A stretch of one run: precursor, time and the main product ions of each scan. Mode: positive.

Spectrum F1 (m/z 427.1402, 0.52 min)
* (53.0785) 5
* (61.9933) 4
* (94.9477) 5
* (136.0616) 32
* (199.0603) 12
* (324.0778) 45
* (340.0716) 100
* (427.1412) 10

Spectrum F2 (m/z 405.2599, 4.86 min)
* (68.9977) 5
* (70.9035) 5
* (140.0219) 5
* (155.0342) 5
* (284.9051) 6
* (342.2141) 5
* (387.2513) 11
* (405.2639) 100

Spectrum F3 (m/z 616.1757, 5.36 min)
* (498.1501) 18
* (499.1509) 3
* (557.1622) 53
* (558.1650) 13
* (616.1758) 100

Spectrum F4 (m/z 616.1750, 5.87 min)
* (86.0963) 2
* (146.8471) 2
* (275.7325) 3
* (335.1619) 2
* (407.2909) 2
* (459.0019) 2
* (498.1493) 18
* (543.1444) 3
* (557.1637) 70
* (558.1674) 12
* (613.6468) 3
* (616.1766) 100

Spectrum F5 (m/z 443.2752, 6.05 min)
* (56.8621) 5
* (66.8056) 4
* (79.5248) 5
* (88.6356) 5
* (89.5699) 4
* (93.1500) 5
* (93.4635) 4
* (104.3639) 5
* (117.4715) 5
* (226.4063) 5
* (363.6721) 6
* (364.5444) 6
* (443.2758) 100

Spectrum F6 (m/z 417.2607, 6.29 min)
* (95.0852) 3
* (108.0634) 2
* (110.1054) 2
* (155.0100) 12
* (179.9958) 2
* (219.8539) 2
* (263.2375) 4
* (389.0812) 2
* (417.2603) 100

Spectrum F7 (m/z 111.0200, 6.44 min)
* (70.0653) 2
* (70.9420) 15
* (72.9373) 3
* (77.9988) 10
* (78.9990) 3
* (87.0040) 53
* (88.0042) 100
* (88.9524) 5
* (89.0019) 25
* (96.0092) 6
* (97.0094) 37
* (98.0071) 9

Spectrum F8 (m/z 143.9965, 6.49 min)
* (61.9281) 9
* (62.9292) 19
* (70.0128) 7
* (79.0179) 28
* (84.9597) 98
* (88.0231) 12
* (97.0076) 8
* (102.9701) 13
* (103.9553) 14
* (116.9719) 25
* (120.0230) 16
* (120.9646) 52
* (121.9659) 100
* (122.0190) 85

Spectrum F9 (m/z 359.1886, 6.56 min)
* (56.9652) 10
* (71.9522) 3
* (110.9747) 2
* (174.9898) 4
* (181.0151) 2
* (183.0321) 3
* (185.0104) 4
* (189.0056) 3
* (203.0203) 2
* (252.0886) 2
* (280.1470) 2
* (341.1784) 100
* (342.1816) 3
* (359.1882) 35

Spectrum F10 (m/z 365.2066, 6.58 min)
* (62.9819) 11
* (69.0700) 2
* (89.9023) 2
* (97.0628) 2
* (253.0825) 2
* (347.1952) 9
* (365.2059) 100

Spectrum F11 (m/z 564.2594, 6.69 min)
* (86.0965) 9
* (124.9996) 4
* (136.9310) 23
* (154.9415) 33
* (172.9520) 32
* (184.0730) 100
* (210.9678) 21
* (228.9785) 30
* (449.1976) 5
* (459.2175) 9
* (477.2286) 67
* (478.2310) 7
* (523.2294) 10
* (534.2511) 18

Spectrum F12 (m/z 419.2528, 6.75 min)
* (66.9068) 3
* (72.9409) 3
* (83.0855) 3
* (97.1011) 3
* (98.9839) 40
* (123.1403) 3
* (135.1173) 4
* (141.9695) 4
* (155.0099) 84
* (183.0413) 100

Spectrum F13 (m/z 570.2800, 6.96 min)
* (65.9535) 4
* (124.9373) 29
* (141.0870) 5
* (142.9480) 19
* (216.9861) 6
* (234.9957) 8
* (268.8076) 5
* (275.0848) 4
* (334.8585) 5
* (399.4918) 5
* (465.2338) 100
* (466.2381) 8
* (483.2446) 66

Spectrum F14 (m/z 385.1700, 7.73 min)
* (140.9843) 33
* (142.9999) 18
* (166.9999) 19
* (170.9951) 23
* (174.9900) 35
* (185.0103) 22
* (189.0054) 100
* (190.9994) 17
* (203.0212) 16
* (209.0107) 16
* (211.0263) 25
* (215.0206) 20
* (223.0263) 15
* (385.1674) 84

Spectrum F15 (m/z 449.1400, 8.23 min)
* (76.0763) 4
* (89.1237) 4
* (90.9766) 100
* (98.9840) 9
* (126.0556) 4
* (155.0102) 34
* (183.0411) 46
* (301.2127) 5

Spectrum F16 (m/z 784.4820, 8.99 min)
* (52.0382) 4
* (56.0032) 5
* (86.0965) 11
* (124.9368) 6
* (160.0243) 7
* (167.9793) 25
* (184.0731) 100
* (185.0760) 7
* (187.2396) 7
* (196.9032) 6
* (455.4007) 7
* (556.9008) 9
* (681.2214) 7
* (734.1229) 7

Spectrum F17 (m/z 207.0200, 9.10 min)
* (115.9639) 100
* (116.9725) 3
* (124.0869) 2
* (133.9743) 27
* (148.0869) 2
* (156.9906) 4
* (165.1133) 7
* (165.9910) 10
* (166.0970) 2
* (184.0013) 11

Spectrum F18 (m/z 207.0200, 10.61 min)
* (84.9458) 2
* (115.9640) 100
* (116.9720) 3
* (133.9744) 19
* (156.9907) 3
* (165.1130) 3
* (165.9910) 6
* (184.0007) 11

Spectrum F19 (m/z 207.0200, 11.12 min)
* (115.9639) 100
* (116.9717) 5
* (133.9745) 27
* (156.9907) 5
* (165.1129) 5
* (165.9909) 7
* (184.0012) 11

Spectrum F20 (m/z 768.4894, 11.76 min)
* (81.0699) 6
* (93.9141) 3
* (95.0855) 4
* (124.9373) 56
* (142.9476) 15
* (167.9794) 100
* (182.9793) 13
* (184.0738) 5
* (185.9904) 21
* (198.9740) 3
* (226.0204) 12
* (233.8663) 3
* (441.3642) 3
* (543.0967) 4

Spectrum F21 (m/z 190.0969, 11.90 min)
* (84.9595) 11
* (107.0603) 7
* (108.0556) 7
* (115.9857) 6
* (129.8287) 6
* (148.0871) 14
* (149.0823) 13
* (150.0660) 9
* (162.1028) 6
* (166.9432) 12
* (167.9513) 6
* (172.0873) 11
* (173.0822) 14
* (190.0939) 100

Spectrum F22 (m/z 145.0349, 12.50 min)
* (55.9348) 2
* (62.9294) 12
* (72.9375) 2
* (84.9598) 17
* (97.0074) 6
* (103.9555) 8
* (104.0086) 2
* (118.9673) 8
* (121.9660) 67
* (122.0191) 100
* (126.9552) 8

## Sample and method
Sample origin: Mus musculus
Mass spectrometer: Q Exactive
Preparation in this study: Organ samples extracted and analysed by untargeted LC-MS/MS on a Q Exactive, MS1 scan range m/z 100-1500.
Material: lung
Sex: female
Study: ABX 3D Mouse Plates 22-28
